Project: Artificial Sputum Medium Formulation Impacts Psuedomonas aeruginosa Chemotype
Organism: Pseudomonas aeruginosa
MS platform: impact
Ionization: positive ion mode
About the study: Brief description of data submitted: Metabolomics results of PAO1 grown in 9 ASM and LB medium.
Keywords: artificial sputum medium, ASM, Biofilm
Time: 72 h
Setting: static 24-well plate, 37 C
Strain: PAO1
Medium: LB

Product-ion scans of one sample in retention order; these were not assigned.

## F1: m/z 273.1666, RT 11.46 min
mz,intensity
273.1671,100
271.1813,5
232.0582,13
202.0835,6
188.0710,6
175.0630,16
166.0479,7
161.0970,7
159.0683,17
156.1028,6
144.9959,7
88.0745,8

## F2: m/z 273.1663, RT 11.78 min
mz,intensity
273.1668,100
256.1286,5
232.0567,9
230.1442,6
188.0723,6
186.0571,9
175.0607,30
173.0809,5
168.0804,7
154.0893,6
147.0655,7
144.9924,7
130.0670,5

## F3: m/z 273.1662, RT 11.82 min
mz,intensity
273.1678,100
232.0627,33
230.1298,7
188.0673,13
175.0616,10
159.0707,10
157.0818,5
146.0916,6
125.0899,7

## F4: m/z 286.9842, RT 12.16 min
mz,intensity
240.2304,14
216.1020,8
210.0782,22
202.0889,12
201.0731,9
188.0731,13
187.0613,11
186.0598,18
184.1165,8
179.0718,9
175.0612,100
162.0571,8
161.0948,8
146.0597,21

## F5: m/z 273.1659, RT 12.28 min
mz,intensity
273.1674,100
232.0627,15
212.0754,5
188.0703,9
175.0626,17
172.0757,7
159.0651,5

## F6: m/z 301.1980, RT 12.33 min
mz,intensity
301.1980,100
299.3448,7
286.1839,7
261.1551,7
255.1554,6
203.1191,7
198.0933,5
193.0432,6
172.0759,6
117.0708,14
91.0557,5
60.0809,7

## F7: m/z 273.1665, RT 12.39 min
mz,intensity
273.1664,100
234.0538,5
232.0596,35
188.0698,6
175.0621,8
174.0557,5
172.0799,5
160.0715,5
159.0749,6
150.1015,6
141.0551,5
128.1049,6

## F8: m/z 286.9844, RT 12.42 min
mz,intensity
285.1671,12
244.1751,10
210.0783,17
200.0732,11
191.1268,13
188.0678,15
187.0612,12
186.0556,21
185.0854,12
176.0677,18
175.0619,100
162.0515,10
146.0571,27
100.0776,16

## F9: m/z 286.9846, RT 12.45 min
mz,intensity
285.1642,17
244.1702,19
240.2279,15
216.0993,18
188.0694,44
186.0536,100
176.0646,26
175.0620,85
174.0528,31
162.0510,15
159.0688,29
146.0611,17
121.0988,18

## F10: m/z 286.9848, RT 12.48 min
mz,intensity
285.3325,13
226.1588,8
210.0815,8
202.0901,10
201.0774,9
196.0993,8
195.0934,12
189.0764,15
188.0701,32
186.0547,56
184.8864,9
184.1808,8
176.0657,14
175.0625,100
172.0755,9
147.0672,16
146.0606,18
144.1022,10
144.0627,10
133.0663,9

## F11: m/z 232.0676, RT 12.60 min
mz,intensity
232.0683,100
191.1044,4
190.1220,4
189.0513,3
149.0787,3
144.9982,25
130.1643,3
129.1140,3
128.1116,7
123.0965,3
95.0860,3
86.1013,3
77.0015,3

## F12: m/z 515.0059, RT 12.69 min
mz,intensity
268.9969,46
187.9973,5
186.9939,100
104.9920,53

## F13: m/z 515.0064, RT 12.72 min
mz,intensity
268.9970,43
186.9940,100
104.9919,55

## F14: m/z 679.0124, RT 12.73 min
mz,intensity
433.0045,9
351.0003,5
270.0012,7
268.9968,100
186.9944,41
104.9924,11

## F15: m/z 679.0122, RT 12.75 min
mz,intensity
433.0035,13
351.0013,8
270.0006,7
268.9965,100
186.9937,45
104.9922,14

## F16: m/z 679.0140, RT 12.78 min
mz,intensity
433.0034,13
351.0029,5
270.0007,8
268.9972,100
186.9943,49
104.9922,11

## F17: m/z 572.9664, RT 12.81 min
mz,intensity
350.9970,8
331.0133,7
328.0320,7
271.0035,7
270.0008,12
268.9980,97
246.9511,22
245.9605,5
244.9528,76
243.1554,4
228.9829,8
186.9948,100
176.0657,10
167.0081,5
164.0291,31
163.0317,5
162.0500,17
134.0167,5
105.9961,5
104.9923,62
82.9463,4
80.9504,4

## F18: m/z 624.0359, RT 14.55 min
mz,intensity
622.0284,100
540.0045,10
